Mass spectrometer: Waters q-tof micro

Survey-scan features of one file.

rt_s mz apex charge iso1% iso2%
87 760.580 6.9e2 - - -
87 327.199 4.5e2 - - -
87 567.433 8.1e2 - - -
87 326.267 7.3e2 - - -
87 868.113 5.8e2 - - -
87 422.361 7.7e2 - - -
87 583.406 8.1e2 - - -
87 465.369 4.7e2 - - -
88 563.351 5.3e2 - - -
88 339.342 5.8e2 - - -
88 186.081 4.6e2 - - -
88 607.382 4.6e2 - - -
88 394.345 5.4e2 - - -
89 312.357 6.3e2 - - -
89 312.363 8.7e2 - - -
89 167.154 8.5e2 - - -
89 392.314 1.2e3 - - -
89 716.542 7.2e2 - - -
89 378.327 6.3e2 - - -
89 354.337 4.6e2 - - -
89 393.308 7.9e2 - - -
90 408.286 1.0e3 - - -
90 350.254 5.0e2 - - -
90 326.393 6.9e2 - - -
90 336.325 5.4e2 - - -
90 195.122 9.6e2 - - -
90 333.297 7.3e2 1 38 -
90 300.289 5.2e2 - - -
90 539.301 8.9e2 - - -
90 523.322 6.0e2 - - -
91 186.220 9.9e2 - - -
91 151.097 6.0e2 - - -
91 546.404 4.6e2 - - -
91 393.299 6.4e2 - - -
91 339.337 5.6e2 - - -
91 326.378 9.0e2 - - -
91 586.406 8.0e2 - - -
92 600.479 6.2e2 - - -
92 408.293 5.3e2 - - -
92 324.327 1.0e3 - - -
92 449.367 7.7e2 - - -
92 377.333 7.0e2 - - -
92 84.959 6.4e2 - - -
93 146.981 5.7e2 - - -
93 465.348 1.0e3 - - -
93 167.151 5.4e2 - - -
93 326.303 8.0e2 - - -
93 585.471 6.0e2 - - -
93 133.085 5.3e2 - - -
93 100.112 4.8e2 - - -
94 256.222 6.9e2 - - -
94 221.136 4.8e2 - - -
95 177.108 6.1e2 - - -
95 301.138 7.7e2 - - -
95 239.150 6.9e2 - - -
95 339.344 6.2e2 - - -
96 515.294 9.8e2 1 38 -
96 164.102 6.8e2 - - -
97 363.311 1.2e3 - - -
97 150.089 7.6e2 - - -
97 368.311 5.6e2 - - -
97 145.100 5.3e2 - - -
97 227.183 1.2e3 - - -
97 83.086 9.2e2 - - -
97 249.169 8.0e2 - - -
97 128.106 6.4e2 - - -
97 111.090 6.1e2 - - -
97 99.079 5.5e2 - - -
97 129.090 5.0e2 - - -
97 111.117 4.6e2 - - -
97 244.248 4.5e2 - - -
97 180.175 1.2e3 - - -
97 771.646 1.1e3 1 57 -
97 137.097 1.1e3 - - -
97 326.378 8.8e2 - - -
97 126.092 7.1e2 - - -
97 103.956 7.0e2 - - -
97 139.123 6.6e2 - - -
97 210.156 6.5e2 - - -
97 164.157 5.4e2 - - -
97 267.187 4.8e2 - - -
97 91.052 4.7e2 - - -
97 123.117 1.2e3 - - -
97 212.182 7.4e2 - - -
97 81.075 6.9e2 - - -
97 165.126 6.3e2 - - -
97 141.091 5.6e2 - - -
97 142.158 4.6e2 - - -
97 239.150 1.2e3 - - -
97 199.192 1.2e3 - - -
97 368.317 1.1e3 - - -
97 81.070 1.1e3 - - -
97 270.242 1.1e3 - - -
97 206.151 1.0e3 - - -
97 97.101 9.2e2 - - -
97 135.083 7.4e2 - - -
97 125.096 7.0e2 - - -
97 96.090 6.2e2 - - -
97 165.163 5.5e2 - - -
97 352.316 5.0e2 - - -
